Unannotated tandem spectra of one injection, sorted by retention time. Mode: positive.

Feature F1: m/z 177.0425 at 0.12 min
strong (>30%): 56.968 98.977 118.090 119.092 134.999 149.022 160.055
medium (5-30%): 71.955 115.056 116.985 136.000 136.072 153.979 158.160 159.026
weak (<5%): 59.050 65.042

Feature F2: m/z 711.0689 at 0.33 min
strong (>30%): 336.034 338.031 340.027
medium (5-30%): 177.032 179.030 283.033 285.029 391.030 442.033 444.030 446.027 497.030 499.026
weak (<5%): 393.027

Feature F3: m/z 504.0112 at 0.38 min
strong (>30%): 162.111 202.969
medium (5-30%): 165.966 172.981 182.056 198.046 203.052 246.016 346.019
weak (<5%): 292.882

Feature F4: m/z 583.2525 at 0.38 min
strong (>30%): 162.112 202.968 583.253
medium (5-30%): 114.893 136.940 138.938 165.966 203.051 220.943 222.986 292.871 294.874 297.123 299.142 302.942 308.853 338.107 346.016 418.848 484.931
weak (<5%): 218.943 443.913

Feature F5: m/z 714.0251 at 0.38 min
strong (>30%): 162.112 297.121 583.252
medium (5-30%): 136.939 138.939 202.969 203.050 218.942 220.940 234.915 292.874 294.874 299.137 300.946 316.917 332.893 346.022 472.855 480.929 582.907 583.312 615.852

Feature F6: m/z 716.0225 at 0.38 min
strong (>30%): 583.249
medium (5-30%): 136.939 162.112 203.053 218.941 234.915 236.915 276.902 292.874 294.869 297.121 299.138 300.944 302.944 308.848 310.846 316.917 332.891 346.018 400.905 496.904 582.890

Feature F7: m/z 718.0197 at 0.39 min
strong (>30%): 292.874 316.918 583.251
medium (5-30%): 136.939 162.112 202.966 218.942 234.915 294.871 297.122 299.136 308.848 318.918 320.920 332.890 398.920 484.929 488.833 496.891 578.899 582.900 610.849

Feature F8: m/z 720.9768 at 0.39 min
strong (>30%): 234.915 292.873 294.870 316.919 332.894 458.878 583.251
medium (5-30%): 218.944 236.913 268.828 300.947 308.846 334.889 346.021 398.921 472.844 496.895 540.886 548.780 564.759 578.894 622.712

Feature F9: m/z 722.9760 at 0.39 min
strong (>30%): 136.939 218.941 234.916 292.873 294.873 300.945 310.846 316.919 318.916 332.893 458.878 474.853 496.899 540.883 556.852 583.250 624.890 720.864
medium (5-30%): 442.738 570.835 594.875 622.722

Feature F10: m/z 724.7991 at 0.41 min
strong (>30%): 234.916 284.971 294.872 332.892 528.846 626.822
medium (5-30%): 136.939 202.968 218.943 268.997 276.901 292.875 300.948 316.917 366.973 376.932 430.871 456.886 458.877 538.881 556.850 724.795

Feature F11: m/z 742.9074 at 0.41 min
strong (>30%): 234.915 300.943 316.919 332.892 528.845 626.821 742.905
medium (5-30%): 136.939 218.941 284.972 292.875 294.872 398.921 414.896 430.870 464.952 480.923 496.897 556.854 562.926 578.898 724.799

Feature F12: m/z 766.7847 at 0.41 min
strong (>30%): 218.942 234.916 292.876 300.945 316.919 332.893 464.949 480.924 488.831 528.846 562.926 570.830 578.901 586.805 626.823 742.907 766.784
medium (5-30%): 284.972 308.848 398.922 472.857 668.810

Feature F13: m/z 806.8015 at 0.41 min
strong (>30%): 234.916 292.875 316.919 332.893 414.895 512.870 528.847 610.850 626.822 806.803
medium (5-30%): 218.941 300.946 430.868 472.854 480.926 488.827 562.928 570.830 586.807 708.825 742.907 766.786

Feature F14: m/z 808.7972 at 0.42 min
strong (>30%): 234.916 316.919 332.892 414.895 512.871 528.846 610.846 612.846 626.821 806.801 808.799
medium (5-30%): 218.942 292.875 334.891 416.891 430.869 514.869 530.848 628.821 708.822 710.824 766.783

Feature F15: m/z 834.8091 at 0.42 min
strong (>30%): 234.916 316.918 332.893 334.891 414.897 512.869 514.869 528.842 530.842 610.849 612.846 626.824 628.822 806.803 808.794 834.809
medium (5-30%): 218.942 236.915 318.918 416.893 430.870 710.820

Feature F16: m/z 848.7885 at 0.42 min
strong (>30%): 234.915 292.874 316.918 332.892 334.891 414.896 512.870 514.869 528.846 610.846 612.846 626.821 710.828 742.912 806.799 808.804 848.787
medium (5-30%): 570.825 628.816 668.804 750.809 834.811

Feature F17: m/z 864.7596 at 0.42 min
strong (>30%): 234.915 292.873 308.849 316.917 332.892 414.890 472.850 488.828 512.872 528.847 570.831 586.804 610.848 612.845 626.821 628.818 668.806 766.781 806.805 808.798 848.789 864.759

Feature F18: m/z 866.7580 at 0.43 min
strong (>30%): 234.917 292.874 308.849 316.918 332.895 414.895 472.857 488.831 512.870 570.831 586.806 610.846 612.844 626.824 668.802 670.804 766.783 768.782 808.796 848.784 864.764 866.759

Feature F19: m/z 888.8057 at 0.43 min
strong (>30%): 234.916 316.918 332.893 414.895 496.901 512.871 570.829 594.876 610.849 692.852 790.828 864.757 866.762 888.802
medium (5-30%): 292.874 488.823 528.845 588.799 668.805 708.825 766.782 848.784

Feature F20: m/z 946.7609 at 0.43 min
strong (>30%): 234.916 316.919 332.894 414.894 496.899 512.873 514.871 570.832 594.874 596.871 610.849 612.849 692.852 790.830 792.821 848.789 866.754 888.810 890.803 946.774
medium (5-30%): 334.892 472.860

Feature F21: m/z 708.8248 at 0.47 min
strong (>30%): 218.942 234.918 316.921 332.893 414.894 480.928 496.901 512.872 581.236 594.863
medium (5-30%): 136.938 176.874 300.944 334.889 398.919 425.133 453.163 562.927 578.893 580.859 610.841 660.915

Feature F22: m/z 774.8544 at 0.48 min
strong (>30%): 234.915 316.918 332.890 398.923 414.891 425.135 453.162 480.917 512.880 581.231 594.879
medium (5-30%): 176.875 218.940 292.883 300.944 318.917 480.934 496.902 578.891 610.834 660.892 661.164

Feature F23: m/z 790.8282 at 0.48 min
strong (>30%): 176.875 218.944 234.916 300.943 316.920 332.894 414.898 425.133 453.165 480.921 496.901 594.874 661.169
medium (5-30%): 398.923 426.135 430.878 512.869 579.337 581.238 581.322 610.854 660.895

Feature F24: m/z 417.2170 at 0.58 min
strong (>30%): 119.085 415.210
medium (5-30%): 120.088 121.092 135.079 417.216

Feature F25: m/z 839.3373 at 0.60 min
strong (>30%): 453.167
medium (5-30%): 425.135 502.315 839.336

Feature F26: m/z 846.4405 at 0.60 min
strong (>30%): 415.211 432.237 846.440
medium (5-30%): 119.086 281.139 453.168
weak (<5%): 135.081

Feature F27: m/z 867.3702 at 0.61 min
strong (>30%): 453.166 867.368
medium (5-30%): 451.723 454.062 454.245 454.380 454.411 454.555 454.722 454.881 455.058

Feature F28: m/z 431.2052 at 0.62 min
strong (>30%): 119.084 133.063
medium (5-30%): 120.089 135.081 279.121 297.127 415.209
weak (<5%): 135.103 209.082

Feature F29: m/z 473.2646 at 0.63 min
strong (>30%): 455.167 473.263
medium (5-30%): 59.063

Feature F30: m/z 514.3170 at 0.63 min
strong (>30%): 455.166 473.263
medium (5-30%): 514.314

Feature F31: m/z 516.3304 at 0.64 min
strong (>30%): 102.128 455.166 473.260 516.328
medium (5-30%): 514.180 514.312
weak (<5%): 415.208

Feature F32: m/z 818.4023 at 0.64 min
strong (>30%): 415.210 432.236 455.167 473.263 516.330
medium (5-30%): 119.085 135.080 281.137 387.181 404.205 514.177 514.315

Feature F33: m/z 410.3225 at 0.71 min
strong (>30%): 357.279
medium (5-30%): 195.122 339.267 375.286 393.322 410.325
weak (<5%): 161.132 215.178 243.214 321.258 393.294

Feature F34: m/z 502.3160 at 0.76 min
strong (>30%): 88.113 415.210 502.314
medium (5-30%): 119.085
weak (<5%): 135.080 281.136

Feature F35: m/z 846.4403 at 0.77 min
strong (>30%): 415.210 432.238
medium (5-30%): 119.086 281.138 846.441

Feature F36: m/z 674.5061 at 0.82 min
strong (>30%): 474.276 674.504
medium (5-30%): 175.132 415.211 429.227 657.478
weak (<5%): 233.174

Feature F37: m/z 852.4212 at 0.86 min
strong (>30%): 437.194 438.198
medium (5-30%): 453.167

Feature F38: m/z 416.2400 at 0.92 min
strong (>30%): 119.086 120.089 343.131 399.194
medium (5-30%): 133.065 134.068 135.080 136.084 263.126 281.138 282.141 287.069 397.200 398.205 414.231

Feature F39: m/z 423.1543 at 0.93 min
strong (>30%): 343.130 399.192 415.209 416.215 423.158
medium (5-30%): 119.085 133.065 135.079 175.017 185.096 227.046 263.127 281.141 282.139 283.111 287.067 327.079 397.205 398.207 414.230 414.251
weak (<5%): 235.149

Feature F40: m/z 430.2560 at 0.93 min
strong (>30%): 133.065 251.128 343.130 399.194 415.213 416.216 423.158 430.259
medium (5-30%): 227.048 235.143 263.126 281.141 282.141 287.067 350.101 385.201 397.199
weak (<5%): 119.088 279.126 327.071 415.242

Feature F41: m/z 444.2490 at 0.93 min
strong (>30%): 119.087 133.065 251.129 343.131 399.195 415.212 416.217 423.159 430.261 444.252
medium (5-30%): 59.064 175.062 235.145 279.122 281.139 287.067 350.099 385.199 397.198 414.216 423.198 427.216

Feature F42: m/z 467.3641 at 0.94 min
strong (>30%): 415.210 460.268
medium (5-30%): 119.086 135.081 281.138 343.131 399.194 423.153
weak (<5%): 416.216 444.251

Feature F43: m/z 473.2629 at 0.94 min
strong (>30%): 59.063 415.212 460.268 473.266
medium (5-30%): 281.139 343.131 399.193 416.215 444.255
weak (<5%): 135.080 423.162 430.261

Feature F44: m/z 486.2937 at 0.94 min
strong (>30%): 415.211 460.269 473.263
medium (5-30%): 88.113 281.137 343.132 399.195 423.161 425.222 444.258 467.191 473.312 486.296
weak (<5%): 385.234 416.220 430.257

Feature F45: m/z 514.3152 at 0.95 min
strong (>30%): 415.211 460.269 473.265 502.312
medium (5-30%): 119.086 135.079 161.132 261.115 263.129 281.138 399.198 433.361 439.247 444.254 457.257 469.254 486.300 497.365 514.311
weak (<5%): 423.162 473.330 502.388

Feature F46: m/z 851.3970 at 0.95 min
strong (>30%): 437.192 502.314
medium (5-30%): 415.211 453.165 457.255 460.269 473.262 486.301 514.317 514.394 851.392

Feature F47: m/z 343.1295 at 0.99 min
strong (>30%): 163.074
medium (5-30%): 234.061 343.131

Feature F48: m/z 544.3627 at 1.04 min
strong (>30%): 403.358 413.342 431.351 449.361 467.370 484.306 484.388 544.360
medium (5-30%): 88.113 133.084 184.071 263.131 279.236 299.257 327.199 389.340 395.325 397.204 397.311 457.286 467.306 484.258

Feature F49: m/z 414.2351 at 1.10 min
strong (>30%): 119.085 135.080 263.127 372.310 397.199 414.241
medium (5-30%): 129.056 133.064 199.109 201.126 207.101 337.183 337.218
weak (<5%): 95.050 157.101 159.117 171.115 247.132 337.132

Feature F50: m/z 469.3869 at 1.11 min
strong (>30%): 263.128 397.201 414.237
medium (5-30%): 184.073 185.078 207.102 337.185 337.211 372.312 439.159 439.370 469.390
weak (<5%): 133.064 439.198

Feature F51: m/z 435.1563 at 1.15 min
strong (>30%): 149.022 274.273 435.160
medium (5-30%): 159.115 167.033 173.131 173.138 187.113 191.066 201.127 209.078 215.140 219.133 279.092 279.112 279.155 313.118 321.234 386.201 391.164 391.185 391.277

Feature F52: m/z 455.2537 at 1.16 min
strong (>30%): 59.062 149.022 274.273 435.153
medium (5-30%): 167.032 173.129 191.073 209.080 215.145 219.089 219.132 279.095 279.158 313.114 313.137 321.243 369.215 386.232 391.170 391.194 455.258
weak (<5%): 219.060

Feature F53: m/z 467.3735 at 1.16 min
strong (>30%): 274.274 435.155
medium (5-30%): 149.021 167.034 173.129 191.066 209.080 215.145 237.069 279.092 279.159 313.115 321.238 369.203 386.210 391.190 435.244 455.170 455.262

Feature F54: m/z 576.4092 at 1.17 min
strong (>30%): 184.072 494.322
medium (5-30%): 274.273 435.156 476.310 576.409

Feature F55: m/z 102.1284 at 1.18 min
strong (>30%): 60.045 60.083 102.127

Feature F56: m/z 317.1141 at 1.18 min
strong (>30%): 187.150 190.957 196.916 198.991 212.178 214.954 218.081 245.087 248.252 254.254 263.240 264.245 282.254 284.229 292.976 300.204 300.278 300.996 301.140 301.868 302.683 317.111

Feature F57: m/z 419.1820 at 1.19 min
strong (>30%): 207.101 263.127 397.200 398.202 419.180
medium (5-30%): 133.064 135.078 136.084 157.100 161.095 171.116 173.095 199.111 208.102 264.126 318.299 398.324
weak (<5%): 134.070 156.091 158.105

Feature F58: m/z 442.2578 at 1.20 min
strong (>30%): 397.198
medium (5-30%): 119.085 135.079 207.100 263.126 318.302 398.201 398.326 419.183 440.353 442.255
weak (<5%): 133.065 264.129

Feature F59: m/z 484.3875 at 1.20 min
strong (>30%): 397.202
medium (5-30%): 88.112 133.064 135.079 207.100 263.126 398.203 398.327 419.182 423.330 440.359 442.259 467.373 484.386
weak (<5%): 431.352 449.372

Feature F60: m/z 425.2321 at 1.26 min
strong (>30%): 133.064
medium (5-30%): 135.075 141.093 291.155
weak (<5%): 119.083

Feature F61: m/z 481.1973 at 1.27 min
strong (>30%): 405.166 465.223 481.198
medium (5-30%): 133.065 291.158 425.348 465.355
weak (<5%): 233.119

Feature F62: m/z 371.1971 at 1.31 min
strong (>30%): 133.065 159.020 371.199
medium (5-30%): 57.075 59.065 83.051 142.082 187.111 215.083 231.105 249.111 309.210
weak (<5%): 55.058

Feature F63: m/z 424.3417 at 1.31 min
strong (>30%): 371.197 424.341
medium (5-30%): 85.029 133.064 159.020 215.080
weak (<5%): 55.057 59.059 60.085 144.101 147.118 171.019 231.101 249.108 309.279 371.220

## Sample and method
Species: Homo sapiens
This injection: material: plasma
Data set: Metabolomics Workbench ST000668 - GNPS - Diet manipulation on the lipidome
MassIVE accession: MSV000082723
